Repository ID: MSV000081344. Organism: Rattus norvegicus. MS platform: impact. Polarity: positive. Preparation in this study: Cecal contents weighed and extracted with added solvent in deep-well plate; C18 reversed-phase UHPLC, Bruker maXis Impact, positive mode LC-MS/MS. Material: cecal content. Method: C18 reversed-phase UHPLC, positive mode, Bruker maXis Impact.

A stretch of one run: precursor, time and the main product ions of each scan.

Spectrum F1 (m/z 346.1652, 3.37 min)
m/z, Height
70.0656, 3
84.0797, 4
86.0967, 3
101.0575, 2
110.0676, 2
129.1012, 2
130.0870, 3
168.0833, 5
184.0764, 6
185.0833, 13
186.0926, 12
188.0859, 2
198.0908, 3
211.0746, 2
246.1132, 19
256.1353, 4
284.1286, 25
285.1369, 100
286.1419, 24
287.1379, 4
310.1297, 2
346.1656, 76

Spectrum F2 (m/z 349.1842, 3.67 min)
m/z, Height
84.0794, 6
110.0721, 5
133.0312, 12
136.0754, 7
193.0744, 6
194.0808, 6
206.0867, 7
211.0885, 10
222.0763, 5
231.1170, 10
239.0874, 6
250.1535, 6
283.1106, 11
288.1267, 5
301.1182, 8
311.1048, 6
329.1113, 8
332.1244, 6
349.1832, 100

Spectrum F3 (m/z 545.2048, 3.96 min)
m/z, Height
86.0969, 4
116.0696, 4
129.1033, 2
136.0741, 4
247.0870, 3
265.1070, 6
265.1425, 2
267.1213, 100
268.1243, 15
269.1335, 2
301.0736, 100
302.0742, 14
303.0711, 6
319.0772, 3

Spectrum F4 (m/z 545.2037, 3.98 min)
m/z, Height
265.1055, 31
266.1089, 4
267.1203, 17
268.1252, 4
301.0741, 100
302.0750, 16
303.0700, 6

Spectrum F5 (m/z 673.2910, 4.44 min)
m/z, Height
129.1026, 7
180.1033, 6
285.1173, 4
303.1695, 6
343.1667, 22
344.1754, 61
345.1776, 17
387.0752, 6
469.2582, 21
470.2652, 6
548.2036, 20
549.2120, 12
673.2914, 100

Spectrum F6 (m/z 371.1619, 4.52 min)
m/z, Height
145.0996, 5
174.0800, 6
241.0985, 13
371.1605, 100

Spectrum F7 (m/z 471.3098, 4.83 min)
m/z, Height
119.0866, 2
131.0816, 2
133.1001, 5
145.1012, 2
147.1178, 5
156.0816, 3
157.1021, 4
159.1178, 2
161.1352, 2
168.0664, 8
171.1179, 3
173.1352, 2
180.1024, 100
181.1049, 6
185.1350, 4
197.1307, 2
211.1481, 3
213.1629, 2
227.1416, 3
303.1716, 14
304.1726, 2
347.1616, 17
348.1639, 5
355.2669, 3
417.2789, 2
435.2909, 2
453.2969, 3
468.3157, 3
469.2581, 2

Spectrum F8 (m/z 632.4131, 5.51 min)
m/z, Height
121.1007, 5
145.1012, 4
147.1205, 5
159.1182, 15
161.1342, 7
175.1503, 6
180.1061, 5
195.1402, 5
196.1426, 5
199.1478, 5
201.1671, 5
215.1800, 4
241.1978, 7
247.1713, 5
261.1846, 4
299.1960, 4
337.2505, 8
355.2637, 100
356.2662, 27
357.2705, 5
373.2779, 21
374.2787, 6
410.2620, 5
419.2712, 6
429.2278, 18
430.2391, 5
431.2841, 5
447.1898, 4
447.2405, 42
448.2436, 18
465.2542, 49
466.2594, 15
483.2635, 14
614.9069, 7
623.4138, 5
632.4157, 90

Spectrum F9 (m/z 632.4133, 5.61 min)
m/z, Height
147.1171, 1
159.1179, 4
161.1344, 3
195.1400, 2
247.1712, 2
337.2545, 3
355.2642, 21
356.2684, 7
373.2748, 9
374.2762, 2
391.2863, 2
401.2596, 2
410.2589, 3
411.2216, 1
419.2642, 4
419.7655, 2
428.2652, 1
429.2318, 7
430.2339, 2
432.1929, 2
437.2769, 2
437.7806, 1
446.2802, 3
446.7843, 2
447.2428, 29
448.2445, 7
449.2510, 1
465.2524, 9
466.2546, 3
483.2614, 3
605.8937, 2
614.4086, 3
614.9025, 3
623.4084, 2
623.9097, 3
632.4131, 100

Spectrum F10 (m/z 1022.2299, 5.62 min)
m/z, Height
337.2536, 7
355.2643, 63
356.2677, 17
357.2717, 2
373.2748, 100
374.2779, 26
375.2810, 4
391.2849, 66
392.2882, 18
393.2905, 3
817.5836, 6
818.5860, 3

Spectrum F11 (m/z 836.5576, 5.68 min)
m/z, Height
355.2665, 6
373.2749, 6
429.2623, 4
431.2779, 100
432.2820, 19
433.2848, 2
449.2903, 3
632.4139, 26
632.9163, 20
633.4186, 9
633.9209, 2

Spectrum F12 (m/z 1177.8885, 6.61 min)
m/z, Height
339.2693, 5
357.2798, 100
358.2829, 25
359.2859, 3
375.2903, 18
376.2939, 5
767.5826, 2
785.5936, 13
786.5970, 7
